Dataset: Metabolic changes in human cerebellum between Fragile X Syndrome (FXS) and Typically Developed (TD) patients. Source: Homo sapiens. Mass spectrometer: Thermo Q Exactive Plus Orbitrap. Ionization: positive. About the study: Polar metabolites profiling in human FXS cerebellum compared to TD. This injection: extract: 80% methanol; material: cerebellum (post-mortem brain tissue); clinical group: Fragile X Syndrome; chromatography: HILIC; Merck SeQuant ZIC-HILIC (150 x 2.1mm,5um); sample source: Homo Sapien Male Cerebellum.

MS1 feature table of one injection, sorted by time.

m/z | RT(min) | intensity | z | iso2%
175.058 | 6.85 | 2.8e4 | - | -
169.097 | 6.85 | 2.7e4 | - | -
235.028 | 6.85 | 2.4e4 | - | -
536.165 | 6.85 | 2.0e4 | - | -
320.054 | 6.88 | 8.1e4 | - | -
126.128 | 6.88 | 2.7e4 | - | -
112.100 | 6.88 | 2.7e4 | - | -
215.158 | 6.90 | 6.1e4 | - | -
224.059 | 6.90 | 4.4e4 | - | -
182.091 | 6.90 | 2.8e4 | - | -
477.212 | 6.90 | 2.8e4 | - | -
75.056 | 6.90 | 2.6e4 | - | -
533.442 | 6.90 | 2.4e4 | - | -
370.233 | 6.90 | 2.1e4 | - | -
290.160 | 6.93 | 1.0e5 | - | -
230.113 | 6.93 | 7.1e4 | - | -
319.113 | 6.93 | 5.6e4 | - | -
212.081 | 6.93 | 3.5e4 | - | -
164.092 | 6.93 | 2.6e4 | - | -
119.126 | 6.93 | 2.3e4 | - | -
160.181 | 6.93 | 1.7e4 | - | -
285.083 | 6.95 | 5.5e4 | - | -
88.079 | 6.95 | 4.7e4 | - | -
256.263 | 6.95 | 1.9e4 | - | -
218.113 | 6.97 | 9.3e4 | - | -
153.041 | 6.97 | 5.4e4 | - | -
330.140 | 6.97 | 4.5e4 | - | -
186.076 | 6.97 | 3.0e4 | - | -
113.112 | 6.97 | 2.7e4 | - | -
136.112 | 6.97 | 2.4e4 | - | -
206.083 | 6.97 | 1.7e4 | - | -
276.144 | 7.00 | 1.6e5 | - | -
134.081 | 7.00 | 6.0e4 | - | -
161.092 | 7.00 | 5.8e4 | - | -
215.094 | 7.00 | 5.0e4 | - | -
138.055 | 7.00 | 3.7e4 | - | -
137.025 | 7.00 | 2.8e4 | - | -
126.991 | 7.00 | 2.4e4 | - | -
201.087 | 7.00 | 2.4e4 | - | -
336.310 | 7.00 | 2.3e4 | - | -
192.138 | 7.00 | 1.8e4 | - | -
88.078 | 7.02 | 9.4e4 | - | -
270.169 | 7.02 | 5.0e4 | - | -
154.913 | 7.02 | 3.2e4 | - | -
188.092 | 7.02 | 2.6e4 | - | -
272.258 | 7.02 | 2.0e4 | - | -
177.087 | 7.05 | 5.8e4 | - | -
256.916 | 7.05 | 5.4e4 | - | -
248.124 | 7.05 | 5.3e4 | - | -
74.095 | 7.05 | 4.3e4 | - | -
278.898 | 7.05 | 4.0e4 | - | -
144.065 | 7.05 | 3.8e4 | - | -
184.889 | 7.05 | 3.6e4 | - | -
182.104 | 7.05 | 2.8e4 | - | -
155.107 | 7.05 | 2.5e4 | - | -
193.122 | 7.05 | 2.5e4 | - | -
170.129 | 7.05 | 2.5e4 | - | -
119.957 | 7.05 | 2.4e4 | - | -
141.102 | 7.05 | 2.3e4 | - | -
133.101 | 7.05 | 2.2e4 | - | -
81.070 | 7.05 | 2.0e4 | - | -
200.013 | 7.07 | 7.2e4 | - | -
234.650 | 7.07 | 4.1e4 | - | -
160.901 | 7.07 | 3.9e4 | - | -
201.123 | 7.07 | 3.4e4 | - | -
307.997 | 7.07 | 3.1e4 | - | -
308.007 | 7.07 | 2.7e4 | - | -
143.118 | 7.07 | 2.5e4 | - | -
203.971 | 7.07 | 2.2e4 | - | -
287.081 | 7.07 | 2.0e4 | - | -
123.079 | 7.07 | 1.9e4 | - | -
308.279 | 7.07 | 1.9e4 | - | -
146.117 | 7.10 | 2.3e5 | - | -
114.980 | 7.10 | 3.4e4 | - | -
180.102 | 7.10 | 3.3e4 | - | -
270.148 | 7.10 | 3.0e4 | - | -
78.956 | 7.10 | 2.8e4 | - | -
576.465 | 7.10 | 2.7e4 | - | -
213.148 | 7.10 | 2.4e4 | - | -
220.894 | 7.10 | 2.2e4 | - | -
610.183 | 7.10 | 2.1e4 | - | -
184.169 | 7.10 | 2.1e4 | - | -
128.954 | 7.12 | 1.6e5 | - | -
159.990 | 7.12 | 3.8e4 | - | -
170.118 | 7.12 | 3.7e4 | - | -
103.039 | 7.12 | 2.7e4 | - | -
219.027 | 7.12 | 2.7e4 | - | -
290.269 | 7.12 | 2.6e4 | - | -
180.159 | 7.12 | 2.6e4 | - | -
164.067 | 7.14 | 1.1e5 | - | -
144.927 | 7.14 | 1.0e5 | - | -
309.041 | 7.14 | 5.3e4 | - | -
250.927 | 7.14 | 4.3e4 | - | -
207.098 | 7.14 | 4.0e4 | - | -
190.144 | 7.14 | 3.1e4 | - | -
126.103 | 7.14 | 3.1e4 | - | -
143.082 | 7.14 | 2.9e4 | - | -
100.051 | 7.14 | 2.8e4 | - | -
224.958 | 7.14 | 2.7e4 | - | -
152.071 | 7.14 | 2.7e4 | - | -
114.055 | 7.14 | 2.7e4 | - | -
153.102 | 7.14 | 2.6e4 | - | -
311.037 | 7.14 | 2.6e4 | - | -
224.881 | 7.14 | 2.5e4 | - | -
126.066 | 7.14 | 2.2e4 | - | -
163.110 | 7.17 | 1.5e5 | - | -
117.960 | 7.17 | 1.5e5 | - | -
217.154 | 7.17 | 9.2e4 | - | -
124.087 | 7.17 | 5.1e4 | - | -
183.161 | 7.17 | 5.1e4 | - | -
248.931 | 7.17 | 3.7e4 | - | -
154.923 | 7.17 | 3.3e4 | - | -
150.027 | 7.17 | 3.2e4 | - | -
230.911 | 7.17 | 2.9e4 | - | -
156.158 | 7.17 | 2.6e4 | - | -
185.165 | 7.17 | 2.6e4 | - | -
164.136 | 7.17 | 2.4e4 | - | -
199.176 | 7.17 | 2.3e4 | - | -
106.053 | 7.17 | 2.3e4 | - | -
151.087 | 7.17 | 2.1e4 | - | -
184.133 | 7.17 | 2.0e4 | - | -
171.110 | 7.17 | 1.8e4 | - | -
390.348 | 7.17 | 1.6e4 | - | -
256.906 | 7.17 | 1.6e4 | - | -
213.123 | 7.19 | 2.3e5 | 1 | -
198.089 | 7.19 | 2.1e5 | - | -
137.946 | 7.19 | 3.3e4 | - | -
180.902 | 7.19 | 2.7e4 | - | -
240.108 | 7.19 | 2.6e4 | - | -
162.124 | 7.22 | 6.8e4 | - | -
201.976 | 7.22 | 4.4e4 | - | -
144.102 | 7.22 | 3.9e4 | - | -
285.181 | 7.22 | 3.4e4 | - | -
300.906 | 7.22 | 2.8e4 | - | -
153.091 | 7.22 | 2.7e4 | - | -
136.062 | 7.22 | 2.6e4 | - | -
194.103 | 7.22 | 2.0e4 | - | -
139.942 | 7.22 | 1.9e4 | - | -
244.129 | 7.24 | 1.2e5 | - | -
101.108 | 7.24 | 1.2e5 | - | -
129.066 | 7.24 | 7.5e4 | - | -
116.962 | 7.24 | 6.9e4 | - | -
222.962 | 7.24 | 6.2e4 | - | -
115.087 | 7.24 | 3.9e4 | - | -
407.110 | 7.24 | 3.1e4 | - | -
175.108 | 7.24 | 2.9e4 | - | -
200.128 | 7.24 | 2.5e4 | - | -
212.033 | 7.24 | 2.5e4 | - | -
160.116 | 7.24 | 2.4e4 | - | -
160.181 | 7.24 | 2.4e4 | - | -
119.957 | 7.24 | 2.1e4 | - | -
149.060 | 7.24 | 2.1e4 | - | -
116.071 | 7.27 | 2.3e5 | - | -
166.053 | 7.27 | 1.6e5 | - | -
243.109 | 7.27 | 3.0e4 | - | -
132.150 | 7.27 | 2.5e4 | - | -
166.065 | 7.27 | 2.1e4 | - | -
258.170 | 7.27 | 1.7e4 | - | -
157.994 | 7.29 | 9.6e4 | - | -
146.165 | 7.29 | 6.3e4 | - | -
274.187 | 7.29 | 4.9e4 | - | -
134.081 | 7.29 | 3.6e4 | - | -
239.106 | 7.29 | 3.6e4 | - | -
247.129 | 7.29 | 3.0e4 | - | -
200.165 | 7.32 | 3.2e4 | - | -
98.072 | 7.32 | 3.1e4 | - | -
113.112 | 7.32 | 3.0e4 | - | -
200.863 | 7.32 | 2.4e4 | - | -
140.996 | 7.32 | 2.0e4 | - | -
256.263 | 7.32 | 1.9e4 | - | -
279.119 | 7.34 | 4.6e4 | - | -
97.040 | 7.34 | 2.2e4 | - | -
370.234 | 7.34 | 2.1e4 | - | -
100.040 | 7.34 | 2.1e4 | - | -
203.103 | 7.36 | 1.1e5 | - | -
246.181 | 7.36 | 4.9e4 | - | -
98.985 | 7.36 | 4.5e4 | - | -
124.087 | 7.36 | 3.9e4 | - | -
73.077 | 7.36 | 1.6e4 | - | -
118.123 | 7.39 | 2.2e5 | - | -
291.022 | 7.39 | 3.8e4 | - | -
162.983 | 7.39 | 3.7e4 | - | -
488.358 | 7.39 | 3.6e4 | - | -
218.973 | 7.39 | 3.2e4 | - | -
173.021 | 7.39 | 3.1e4 | - | -
156.007 | 7.39 | 2.9e4 | - | -
260.000 | 7.39 | 2.7e4 | - | -
576.465 | 7.39 | 2.6e4 | - | -
107.050 | 7.39 | 2.1e4 | - | -
201.160 | 7.39 | 1.9e4 | - | -
433.254 | 7.39 | 1.8e4 | - | -
269.040 | 7.41 | 1.3e5 | - | -
292.116 | 7.41 | 6.9e4 | - | -
174.088 | 7.41 | 5.1e4 | - | -
340.267 | 7.41 | 4.8e4 | - | -
186.160 | 7.41 | 4.0e4 | - | -
113.104 | 7.41 | 3.3e4 | - | -
170.129 | 7.41 | 2.8e4 | - | -
187.108 | 7.41 | 2.7e4 | - | -
168.102 | 7.41 | 2.0e4 | - | -
